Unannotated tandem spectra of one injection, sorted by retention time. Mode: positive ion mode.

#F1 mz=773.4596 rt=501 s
- 126.0565	53
- 229.1544	75
- 245.1274	54
- 273.1992	63
- 279.1741	60
- 342.1769	58
- 376.2254	170
- 473.2757	999
- 474.2785	165
- 628.5189	58

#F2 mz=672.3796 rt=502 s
- 151.1468	121
- 207.2152	124
- 225.2204	276
- 229.1527	147
- 243.2313	140
- 244.1325	121
- 299.2577	999
- 300.2640	188
- 317.2659	293
- 473.2731	183

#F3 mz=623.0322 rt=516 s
- 185.9525	109
- 351.9658	140
- 353.9520	143
- 393.9685	262
- 457.9827	141
- 475.9932	200
- 477.9907	361
- 540.0028	788
- 558.0153	339
- 623.0300	999

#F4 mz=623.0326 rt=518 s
- 322.0987	221
- 393.9705	246
- 413.9760	149
- 415.9682	140
- 455.9876	209
- 477.9937	350
- 540.0076	728
- 541.0154	167
- 558.0107	192
- 623.0339	999

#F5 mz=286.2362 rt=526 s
- 110.0707	76
- 122.0207	72
- 132.1034	187
- 137.0070	59
- 155.0215	154
- 171.0137	999
- 172.0133	142
- 173.0110	120
- 208.1099	59
- 223.1507	139

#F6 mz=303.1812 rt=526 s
- 95.0849	83
- 120.0793	65
- 155.0195	254
- 157.0198	95
- 171.0134	999
- 172.0131	116
- 173.0107	104
- 181.0677	59
- 221.0996	125
- 237.0958	151

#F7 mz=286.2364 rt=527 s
- 95.0874	54
- 121.0107	58
- 132.1004	64
- 137.0075	115
- 155.0182	404
- 156.9973	117
- 171.0131	999
- 172.0158	96
- 173.0125	91
- 194.0312	44

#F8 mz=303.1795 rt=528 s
- 121.0116	59
- 137.0079	65
- 139.0222	59
- 155.0194	200
- 156.9987	57
- 171.0130	999
- 172.0131	115
- 192.0133	66
- 221.1012	62
- 237.0981	118

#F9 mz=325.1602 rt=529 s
- 151.1080	66
- 167.0618	139
- 171.0150	281
- 172.0108	76
- 185.0702	999
- 186.0722	198
- 213.0674	413
- 237.0979	92
- 280.1433	773
- 281.1480	96

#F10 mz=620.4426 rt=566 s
- 393.9693	74
- 413.9807	125
- 415.9781	85
- 455.9878	114
- 475.9990	124
- 477.9873	189
- 540.0065	413
- 541.0151	51
- 558.0165	128
- 620.4424	999

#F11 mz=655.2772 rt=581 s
- 195.0060	51
- 197.1189	47
- 239.1509	49
- 245.1376	69
- 311.2574	70
- 327.3381	56
- 360.0841	52
- 498.2478	58
- 653.3137	51
- 655.2773	999

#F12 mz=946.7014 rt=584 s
- 115.0703	68
- 117.0869	72
- 157.1221	999
- 158.1259	77
- 175.1284	84
- 215.1604	256
- 221.1077	65
- 587.5592	100
- 588.5408	77
- 946.7148	161

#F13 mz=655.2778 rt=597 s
- 177.0918	38
- 197.1254	53
- 202.1679	36
- 213.1578	64
- 244.1308	69
- 248.0961	42
- 310.3047	43
- 350.1470	42
- 480.2765	39
- 655.2764	999

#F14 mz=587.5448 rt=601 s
- 135.0883	72
- 172.0777	55
- 176.0616	76
- 177.0591	61
- 184.0775	53
- 258.0585	53
- 299.2318	53
- 318.1734	54
- 585.5213	61
- 587.5502	999

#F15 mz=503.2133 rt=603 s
- 136.0731	113
- 184.0755	388
- 185.0798	122
- 188.0681	130
- 209.0537	135
- 229.0951	999
- 230.0952	132
- 237.0488	130
- 257.0968	112
- 501.3739	579

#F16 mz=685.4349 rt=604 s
- 217.0614	59
- 283.0190	60
- 295.1421	70
- 325.2755	58
- 353.2641	61
- 408.2207	75
- 496.2700	94
- 552.3217	70
- 553.3486	75
- 685.4391	999

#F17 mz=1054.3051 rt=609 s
- 167.0555	273
- 225.0437	280
- 239.0941	645
- 240.0933	206
- 299.0605	596
- 355.0695	999
- 356.0693	333
- 359.0344	254
- 429.0872	278
- 503.1085	203

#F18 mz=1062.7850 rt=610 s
- 99.0819	104
- 157.1221	999
- 158.1237	87
- 175.1289	67
- 215.1629	239
- 273.2046	99
- 299.0615	81
- 301.0547	68
- 358.0713	151
- 1062.7792	73

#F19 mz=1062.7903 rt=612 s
- 99.0790	75
- 115.0722	100
- 117.0919	88
- 157.1214	999
- 158.1270	123
- 167.0519	97
- 215.1643	296
- 233.1727	94
- 291.2157	86
- 1062.7794	219

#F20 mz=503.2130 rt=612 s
- 183.0909	185
- 184.0713	557
- 229.0977	999
- 230.0991	156
- 257.0869	151
- 271.1110	101
- 283.1483	85
- 465.2895	88
- 501.3317	117
- 501.3782	131

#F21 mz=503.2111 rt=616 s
- 130.0620	166
- 159.0960	114
- 183.0882	313
- 184.0741	548
- 196.0775	92
- 229.0962	999
- 230.0954	145
- 237.0514	92
- 255.1470	100
- 501.3755	82

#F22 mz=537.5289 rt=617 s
- 120.0888	35
- 157.1204	22
- 256.2649	43
- 281.2964	119
- 282.2789	999
- 283.2785	208
- 299.3013	94
- 311.2862	30
- 346.1534	26
- 381.2733	24

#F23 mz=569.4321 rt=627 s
- 99.0761	135
- 117.0935	300
- 157.1220	999
- 158.1226	178
- 175.1301	282
- 215.1625	484
- 233.1757	347
- 282.2800	308
- 283.2846	252
- 299.3008	153

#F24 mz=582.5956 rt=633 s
- 251.1970	52
- 271.1091	53
- 275.0823	77
- 281.2913	161
- 282.2798	999
- 283.2782	169
- 299.3082	244
- 300.2993	121
- 375.1129	52
- 537.5229	70

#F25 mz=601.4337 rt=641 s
- 97.0701	118
- 115.0758	195
- 157.1214	999
- 175.1330	115
- 215.1630	383
- 229.0995	97
- 234.1864	86
- 291.2136	82
- 406.3324	101
- 429.2854	101

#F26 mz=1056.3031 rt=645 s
- 167.0564	353
- 225.0414	219
- 239.0938	999
- 240.0966	224
- 299.0620	806
- 301.0630	210
- 355.0699	763
- 356.0712	335
- 359.0283	282
- 429.0905	248

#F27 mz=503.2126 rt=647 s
- 130.0631	85
- 156.0798	63
- 170.0412	56
- 183.0907	181
- 184.0765	460
- 188.0736	63
- 229.0970	999
- 229.1613	67
- 230.1020	101
- 444.3503	54

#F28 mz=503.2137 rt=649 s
- 164.9933	98
- 183.0923	202
- 184.0748	717
- 185.0733	133
- 188.0717	117
- 229.0977	999
- 230.0962	167
- 257.0941	106
- 311.1480	99
- 470.0641	94

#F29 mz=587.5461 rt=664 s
- 111.0846	59
- 133.0784	62
- 134.9983	58
- 186.0572	56
- 232.0812	89
- 264.0028	67
- 269.1010	65
- 344.0341	63
- 413.1288	58
- 587.5505	999

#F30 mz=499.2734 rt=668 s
- 134.9939	65
- 183.0939	73
- 184.0781	107
- 229.0981	210
- 254.0481	68
- 308.0873	58
- 364.1584	62
- 438.1955	60
- 452.2667	62
- 499.2729	999

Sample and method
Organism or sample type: Staphylococcus aureus
MS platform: maXis
Material: culture supernatant XAD16 extract
Strain: JE2
Setting: anaerobic culture
Medium: BHI liquid medium
Method: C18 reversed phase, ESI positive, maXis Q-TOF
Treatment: monoculture
Data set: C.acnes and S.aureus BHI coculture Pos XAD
